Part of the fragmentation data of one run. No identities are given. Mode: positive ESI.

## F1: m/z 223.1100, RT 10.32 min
Mass | Height
105.0711 | 47
117.1373 | 5
129.1362 | 3
139.0928 | 3
144.9777 | 31
149.1275 | 4
165.1150 | 8
167.1750 | 4
177.0591 | 13
181.0927 | 7
187.2353 | 4
195.1867 | 7
205.1086 | 100
207.0980 | 9

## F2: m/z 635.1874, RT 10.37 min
Mass | Height
171.1158 | 42
505.0768 | 29
523.4352 | 34
548.2708 | 19
559.4324 | 19
575.4991 | 14
577.5471 | 46
591.2073 | 89
599.3361 | 21
603.5809 | 16
617.2322 | 100
618.4688 | 44
626.5562 | 20
633.2597 | 19

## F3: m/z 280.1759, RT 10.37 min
Mass | Height
105.0334 | 24
105.0701 | 14
106.0375 | 13
138.1266 | 10
150.0266 | 13
151.0229 | 16
178.0662 | 11
202.1218 | 24
248.1070 | 17
248.9169 | 10
277.1394 | 11
280.1721 | 100

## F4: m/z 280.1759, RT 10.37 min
Mass | Height
89.0447 | 35
144.9688 | 100
151.0377 | 19
204.9491 | 3
206.1823 | 12
207.0779 | 27
220.1728 | 3
234.2067 | 3
263.1571 | 80

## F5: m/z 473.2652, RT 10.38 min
Mass | Height
265.0295 | 10
283.1965 | 17
353.2821 | 18
385.3153 | 21
387.1005 | 12
399.3836 | 11
413.0696 | 30
415.2378 | 26
417.4076 | 20
437.2464 | 11
438.2638 | 13
455.4047 | 100
456.2862 | 72
464.9129 | 12

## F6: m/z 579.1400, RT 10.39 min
Mass | Height
149.0238 | 100
150.0271 | 37
151.0285 | 3
193.0502 | 63
194.0534 | 32
195.0552 | 3
385.0933 | 4
386.0966 | 8
534.1132 | 17
535.1157 | 5
579.1425 | 93

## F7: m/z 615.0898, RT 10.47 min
Mass | Height
240.2102 | 100
357.1592 | 55
358.2178 | 18
359.1902 | 33
360.2373 | 20
376.3653 | 37
476.4882 | 23
503.5519 | 25
527.4543 | 23
555.4648 | 20
557.4818 | 25
571.1519 | 39
596.5754 | 44
597.4856 | 62

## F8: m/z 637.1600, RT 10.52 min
Mass | Height
92.0124 | 5
106.8863 | 4
113.0596 | 8
114.0633 | 5
133.0924 | 4
147.9238 | 5
149.0235 | 10
167.0429 | 5
171.0757 | 5
193.0495 | 8
253.1769 | 5
364.1313 | 6
577.1340 | 100
578.1441 | 6

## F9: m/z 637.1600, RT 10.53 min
Mass | Height
302.1799 | 4
417.3578 | 3
489.4172 | 3
561.4918 | 4
577.1791 | 100
578.3010 | 8
579.5321 | 6
593.0179 | 9
594.2271 | 32
618.4639 | 4
619.3961 | 13
620.4306 | 8
635.0882 | 4

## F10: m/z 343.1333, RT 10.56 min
Mass | Height
105.0168 | 47
221.0823 | 25
223.0512 | 100
240.2083 | 78
325.1629 | 12

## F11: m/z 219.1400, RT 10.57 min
Mass | Height
97.1052 | 8
123.1606 | 7
135.0966 | 19
141.1501 | 15
149.1664 | 27
161.1877 | 15
163.1338 | 23
175.1508 | 8
177.1982 | 19
178.0753 | 6
191.1888 | 38
201.1346 | 100
202.1813 | 17
204.1751 | 6

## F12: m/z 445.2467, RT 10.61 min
Mass | Height
163.1737 | 3
283.2453 | 3
341.2224 | 4
371.2615 | 3
385.4203 | 4
387.4079 | 3
427.1549 | 33
428.2816 | 90
429.1656 | 100
429.9203 | 6

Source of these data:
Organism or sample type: Homo sapiens
Mass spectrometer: LTQ Orbitrap Velos
Sample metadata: material: primary human airway epithelial cells; time: 36 h; method: lipidomics, positive mode, LC-MS/MS, LTQ Orbitrap Velos; extract: MPLEx chloroform/methanol, lipid phase; treatment: icMERS-CoV infection
Dataset: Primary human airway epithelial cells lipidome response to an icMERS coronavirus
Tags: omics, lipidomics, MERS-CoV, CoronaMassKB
